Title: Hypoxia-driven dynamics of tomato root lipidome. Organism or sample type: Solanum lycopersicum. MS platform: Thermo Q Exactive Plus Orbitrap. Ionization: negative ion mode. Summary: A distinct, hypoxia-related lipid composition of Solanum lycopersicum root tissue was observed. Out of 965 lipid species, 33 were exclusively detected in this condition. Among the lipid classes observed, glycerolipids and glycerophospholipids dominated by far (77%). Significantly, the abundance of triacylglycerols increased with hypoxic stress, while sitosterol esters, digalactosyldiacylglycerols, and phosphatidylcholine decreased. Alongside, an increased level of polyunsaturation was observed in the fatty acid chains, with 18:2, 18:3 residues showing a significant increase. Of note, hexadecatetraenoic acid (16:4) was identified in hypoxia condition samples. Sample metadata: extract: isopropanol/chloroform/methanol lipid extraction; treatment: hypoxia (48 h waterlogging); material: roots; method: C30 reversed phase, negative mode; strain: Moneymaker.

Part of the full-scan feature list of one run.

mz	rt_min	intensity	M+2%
583.1368	16.04	7.5e4	-
158.9078	16.04	6.6e4	-
598.1916	16.04	6.3e4	-
200.8583	16.06	6.0e5	-
114.9328	16.06	4.7e5	-
142.9279	16.06	4.4e5	-
100.9246	16.06	4.2e5	-
145.9302	16.06	3.7e5	-
134.8935	16.06	3.6e5	-
259.9007	16.06	2.6e5	-
199.8505	16.06	2.6e5	-
131.9145	16.06	2.2e5	-
673.4818	16.06	2.1e5	11
160.9174	16.06	2.0e5	-
303.8987	16.06	2.0e5	-
112.9883	16.06	1.8e5	-
336.8558	16.06	1.5e5	-
102.9306	16.06	1.5e5	-
213.9103	16.06	1.3e5	-
256.9064	16.06	1.2e5	-
334.8549	16.06	1.2e5	-
101.9227	16.06	1.2e5	-
333.8562	16.06	1.0e5	-
770.5715	16.06	8.5e4	-
228.9055	16.06	7.9e4	-
198.8638	16.06	6.2e4	-
335.8564	16.06	6.2e4	-
189.9205	16.09	5.8e5	-
101.9323	16.09	5.2e5	-
130.9278	16.09	2.8e5	-
160.9783	16.09	2.1e5	-
118.9352	16.09	1.4e5	-
201.8585	16.09	1.4e5	-
341.8575	16.09	1.3e5	-
158.9690	16.09	1.3e5	-
101.9400	16.09	1.2e5	-
128.9274	16.09	1.2e5	-
158.9677	16.09	1.1e5	-
190.9205	16.09	8.1e4	-
210.9160	16.09	7.8e4	-
159.0398	16.09	7.8e4	-
157.9001	16.09	7.6e4	-
274.8961	16.09	7.1e4	-
261.9143	16.09	6.9e4	-
160.9345	16.09	6.8e4	-
260.8993	16.09	6.7e4	-
115.9405	16.09	6.7e4	-
119.9231	16.09	6.7e4	-
161.8931	16.09	6.6e4	-
629.1270	16.09	6.6e4	-
643.1788	16.12	2.3e5	24
112.9805	16.12	1.9e5	-
597.1890	16.12	1.9e5	-
342.8552	16.12	1.7e5	-
127.0388	16.12	8.2e4	-
160.9901	16.12	8.1e4	-
115.9155	16.12	7.7e4	-
407.1690	16.12	7.0e4	-
792.5766	16.14	4.5e5	14
754.5398	16.17	2.6e5	-
677.5846	16.20	9.2e4	-
756.5540	16.22	9.7e4	-
951.6264	16.25	9.3e4	23
775.5500	16.25	7.4e4	-
814.5600	16.27	1.3e5	17
856.6080	16.30	2.8e5	15
596.5262	16.32	1.0e5	-
652.5140	16.34	5.1e5	10
581.5268	16.34	2.8e5	-
813.5762	16.34	1.4e5	-
413.3639	16.34	7.8e4	-
649.5140	16.34	7.6e4	-
698.5047	16.35	2.1e5	-
585.4534	16.35	8.6e4	-
583.4737	16.35	8.2e4	-
367.3584	16.35	8.0e4	-
512.2813	16.35	6.0e4	-
989.6426	16.37	4.8e5	18
113.9876	16.37	4.3e5	-
146.9225	16.41	3.6e5	-
863.5662	16.41	3.2e5	16
113.9876	16.46	4.8e5	-
112.9899	16.48	6.7e4	-
623.5050	16.51	2.8e5	10
977.6426	16.51	1.3e5	17
839.5898	16.51	7.4e4	-
340.8598	16.54	9.0e4	-
705.5124	16.54	8.2e4	-
114.9327	16.56	4.6e5	-
661.5058	16.56	9.3e4	-
779.6047	16.56	8.6e4	-
342.8552	16.59	3.0e5	-
341.8575	16.59	2.4e5	-
115.9150	16.59	9.3e4	-
112.9977	16.59	8.1e4	-
259.9008	16.62	3.1e5	-
256.9064	16.62	1.5e5	-
261.9143	16.62	1.1e5	-
343.8527	16.62	9.8e4	-
332.8268	16.62	8.3e4	-
274.8961	16.62	8.0e4	-
242.9058	16.62	6.8e4	-
113.9876	16.65	5.4e5	-
475.3795	16.65	1.8e5	-
112.9810	16.65	1.6e5	-
700.5016	16.65	9.2e4	-
260.8991	16.65	8.4e4	-
112.9907	16.65	7.1e4	-
116.9235	16.67	8.4e4	-
749.5343	16.70	5.4e5	13
814.6060	16.70	1.5e5	-
788.5452	16.70	8.3e4	-
158.9099	16.70	8.1e4	-
159.0412	16.70	7.7e4	-
115.8796	16.70	6.0e4	-
142.9279	16.73	5.1e5	-
158.9812	16.73	1.2e5	-
112.9457	16.73	1.2e5	-
407.1692	16.73	9.1e4	-
112.9978	16.73	8.2e4	-
547.3621	16.73	7.4e4	-
114.9328	16.75	4.9e5	-
117.9178	16.75	4.4e5	-
699.4983	16.75	1.9e5	-
158.9690	16.75	1.3e5	-
704.5242	16.75	8.0e4	-
146.9222	16.81	2.9e5	-
127.0388	16.81	9.3e4	-
642.5467	16.81	6.7e4	-
956.6756	16.83	2.8e5	23
112.9977	16.83	7.5e4	-
738.5075	16.86	8.5e4	-
768.5556	16.91	5.1e5	14
521.3407	16.91	1.1e5	-
891.4691	16.91	9.3e4	-
930.6599	16.91	8.8e4	-
643.1790	16.97	3.3e5	17
775.5507	16.97	9.7e4	-
806.5921	16.97	6.7e4	-
465.4317	16.97	6.0e4	-
112.9800	17.00	1.8e5	-
158.9676	17.00	1.4e5	-
160.9345	17.00	1.0e5	-
117.9178	17.02	4.7e5	-
529.4266	17.02	2.3e5	-
115.9153	17.02	1.1e5	-
687.4972	17.02	6.8e4	-
142.9279	17.05	5.2e5	-
115.9227	17.05	1.1e5	-
127.0388	17.05	9.6e4	-
144.9279	17.05	5.9e4	-
113.9876	17.08	6.1e5	-
844.6080	17.08	5.3e5	10
112.9445	17.08	1.4e5	-
158.9081	17.08	8.5e4	-
589.4844	17.10	1.1e5	-
738.5509	17.10	1.1e5	-
183.0656	17.10	6.7e4	-
826.5613	17.13	1.5e5	19
784.5406	17.13	1.3e5	20
670.5637	17.13	1.1e5	-
953.5280	17.13	8.5e4	42
112.9457	17.16	1.2e5	-
598.5422	17.18	3.6e5	9
712.5202	17.18	1.8e5	29
666.5296	17.18	1.8e5	-
770.5704	17.18	8.2e4	-
832.6082	17.21	5.8e5	11
856.6080	17.21	4.4e5	18
756.5557	17.21	3.2e5	15
112.9806	17.21	1.8e5	-
801.5737	17.21	8.8e4	-
142.9279	17.24	5.0e5	-
117.9178	17.24	4.4e5	-
112.9876	17.24	1.6e5	-
113.0232	17.26	2.2e5	-
131.9145	17.29	2.9e5	-
794.5711	17.29	9.7e4	-
115.9152	17.32	1.1e5	-
112.9976	17.32	8.3e4	-
144.8648	17.32	6.1e4	-
190.9205	17.34	8.7e4	-
144.9284	17.34	7.3e4	-
111.0075	17.34	6.0e4	-
437.2060	17.37	1.3e5	-
113.0241	17.37	1.2e5	-
176.9125	17.37	9.3e4	-
158.8922	17.37	7.8e4	-
144.9162	17.37	6.6e4	-
535.4160	17.40	3.8e5	-
146.9223	17.40	2.8e5	-
118.9352	17.42	2.0e5	-
115.9153	17.42	1.2e5	-
115.9609	17.42	9.5e4	-
159.0412	17.42	7.9e4	-
112.9801	17.45	1.6e5	-
112.9806	17.45	1.5e5	-
763.5499	17.45	1.4e5	-
330.8571	17.45	1.2e5	-
116.9237	17.45	8.8e4	-
134.8935	17.48	6.1e5	-
117.9178	17.48	5.5e5	-
827.5906	17.48	3.6e5	15
135.8937	17.48	8.1e4	-
136.8905	17.50	2.2e5	-
259.9008	17.53	3.8e5	-
198.8638	17.53	1.1e5	-
112.9896	17.53	8.1e4	-
242.9058	17.53	6.8e4	-
115.9250	17.53	6.2e4	-
303.8987	17.56	3.2e5	-
201.8585	17.56	2.4e5	-
213.9103	17.56	2.2e5	-
134.9207	17.56	2.1e5	-
256.9064	17.56	2.0e5	-
115.9237	17.56	1.5e5	-
334.8549	17.56	1.4e5	-
274.8960	17.56	1.2e5	-
115.8781	17.56	1.1e5	-
144.9284	17.56	8.8e4	-
116.9313	17.56	8.2e4	-
439.4161	17.56	7.1e4	-
116.8854	17.56	6.0e4	-
100.9246	17.58	5.5e5	-
335.8563	17.58	9.2e4	-
204.8820	17.58	6.9e4	-
226.9782	17.61	3.3e5	-
160.9174	17.61	3.1e5	-
130.9278	17.64	3.6e5	-
206.8828	17.64	8.0e4	-
228.8535	17.64	6.7e4	-
202.8568	17.64	6.4e4	-
116.9683	17.64	6.4e4	-
114.9328	17.66	6.2e5	-
117.9178	17.66	5.7e5	-
199.8505	17.66	4.0e5	-
336.8559	17.66	2.1e5	46
333.8561	17.66	1.5e5	-
806.5925	17.66	1.3e5	-
417.8761	17.66	1.1e5	-
119.9231	17.66	1.0e5	-
794.5716	17.66	8.6e4	-
148.9380	17.66	8.6e4	-
798.5666	17.66	7.3e4	-
756.5554	17.69	6.2e5	10
471.3845	17.69	5.2e5	11
260.8991	17.69	1.1e5	-
583.1364	17.69	1.0e5	-
116.9315	17.69	9.4e4	-
200.8507	17.69	8.6e4	-
180.8833	17.69	6.9e4	-
681.4372	17.74	8.0e4	-
727.4432	17.74	7.9e4	-
965.6430	17.74	6.8e4	-
144.8659	17.74	6.0e4	-
112.9455	17.80	1.4e5	-
145.9256	17.83	1.7e5	-
744.5557	17.83	1.6e5	-
629.1268	17.83	9.5e4	-
598.1915	17.83	8.2e4	-
332.8553	17.83	7.8e4	-
116.9233	17.83	7.7e4	-
112.9801	17.88	1.8e5	-
827.5897	17.88	1.3e5	-
332.8268	17.88	8.1e4	-
180.9726	17.91	9.2e4	-
113.9876	17.93	6.4e5	-
597.1891	17.93	2.0e5	-
173.9254	17.93	1.5e5	-
248.9604	17.93	6.6e4	-
551.1990	17.96	1.4e5	-
991.6579	18.01	1.8e5	16
858.6237	18.01	1.1e5	-
722.5557	18.04	1.1e5	-
756.5556	18.07	1.7e5	13
654.5683	18.07	1.3e5	-
655.5719	18.07	9.8e4	-
112.9977	18.07	7.5e4	-
340.8598	18.09	9.2e4	-
256.9064	18.15	2.1e5	-
148.9380	18.15	1.0e5	-
691.4251	18.15	6.6e4	-
259.9008	18.17	4.7e5	-
974.6245	18.17	4.3e5	33
136.8905	18.17	3.7e5	-
201.8585	18.17	2.5e5	-
681.5127	18.17	1.9e5	-
135.8937	18.17	1.8e5	-
104.1723	18.17	1.4e5	-
928.6350	18.17	1.2e5	-
260.8992	18.17	1.1e5	-
198.8638	18.17	1.1e5	-
384.2630	18.17	1.1e5	-
104.2836	18.17	9.2e4	-
132.8990	18.17	8.6e4	-
637.5052	18.17	7.2e4	-
615.4997	18.17	6.9e4	-
150.8885	18.17	5.9e4	-
158.9676	18.20	1.5e5	-
736.4224	18.20	8.2e4	-
814.6409	18.20	8.1e4	-
798.6026	18.20	7.4e4	-
212.8491	18.20	7.0e4	-
100.9246	18.23	4.9e5	-
158.9689	18.23	1.4e5	-
116.9237	18.23	9.6e4	-
294.1795	18.23	7.8e4	-
467.4473	18.23	6.8e4	-
117.9178	18.25	5.5e5	-
922.6393	18.25	1.3e5	-
439.4159	18.25	7.9e4	-
158.9814	18.28	1.5e5	-
158.9075	18.28	7.9e4	-
115.8777	18.28	7.6e4	-
157.9834	18.28	6.1e4	-
112.9441	18.31	1.1e5	-
932.6759	18.33	4.2e5	20
714.5088	18.33	1.4e5	-
159.0394	18.33	9.6e4	-
798.5566	18.36	8.3e4	-
130.9277	18.39	3.1e5	-
870.6239	18.39	1.1e5	-
115.9151	18.41	1.1e5	-
113.0245	18.41	8.8e4	-
158.9091	18.41	8.1e4	-
547.3620	18.41	6.3e4	-
144.8653	18.41	6.3e4	-
146.9266	18.44	1.5e5	-
160.9345	18.44	8.8e4	-
332.8555	18.44	8.5e4	-
417.8760	18.44	8.2e4	-
303.8986	18.47	3.1e5	-
199.8505	18.47	3.0e5	-
115.9609	18.47	8.4e4	-
112.9906	18.47	8.2e4	-
461.4004	18.49	6.2e5	-
117.9178	18.49	5.7e5	-
118.9256	18.49	3.9e5	-
842.5864	18.49	1.4e5	-
158.9814	18.49	1.3e5	-
575.3930	18.49	1.1e5	-
116.9237	18.49	7.8e4	-
828.5767	18.52	5.5e5	18
127.0388	18.52	9.6e4	-
257.9085	18.52	9.6e4	-
116.9315	18.52	8.7e4	-
200.8510	18.52	7.6e4	-
499.3799	18.52	7.4e4	-
121.0282	18.57	3.6e5	-
206.9722	18.57	8.1e4	-
782.5707	18.60	1.1e5	-
112.9975	18.60	7.4e4	-
770.5710	18.60	6.9e4	-
146.9222	18.63	2.9e5	-
515.4469	18.66	1.1e5	-
112.9807	18.68	1.6e5	-
116.9237	18.68	6.4e4	-
158.8921	18.68	6.3e4	-
341.8575	18.71	2.1e5	-
112.9803	18.71	1.8e5	-
242.9058	18.71	7.6e4	-
846.6237	18.74	2.6e5	16
115.9151	18.74	1.1e5	-
906.6444	18.74	9.4e4	-
343.8528	18.74	8.2e4	-
996.7069	18.76	1.1e5	-
844.6526	18.79	3.6e5	19
677.5451	18.79	1.3e5	-
958.6297	18.79	7.1e4	-
609.5581	18.82	2.9e5	-
130.9278	18.82	2.9e5	-
723.5356	18.82	1.7e5	-
115.9406	18.82	1.1e5	-
127.0388	18.82	8.8e4	-
116.9224	18.82	7.2e4	-
160.8917	18.84	1.5e5	-
115.9227	18.84	1.2e5	-
115.9154	18.84	1.1e5	-
115.8793	18.84	9.4e4	-
144.9272	18.84	6.5e4	-
117.9178	18.87	5.4e5	-
100.9246	18.87	5.2e5	-
158.8921	18.87	7.0e4	-
200.8841	18.87	6.4e4	-
248.9604	18.87	6.4e4	-
114.9328	18.90	6.1e5	-
874.6633	18.90	5.4e5	16
765.5294	18.90	4.8e5	14
130.9278	18.90	4.0e5	-
176.9125	18.90	3.8e5	-
160.9174	18.90	3.5e5	-
134.9206	18.90	2.3e5	-
102.9306	18.90	1.9e5	-
811.5192	18.90	1.8e5	-
116.9230	18.90	8.7e4	-
988.6399	18.90	8.3e4	-
144.9282	18.90	7.4e4	-
200.8507	18.90	7.0e4	-
214.9089	18.90	6.9e4	-
274.8961	18.92	1.1e5	-
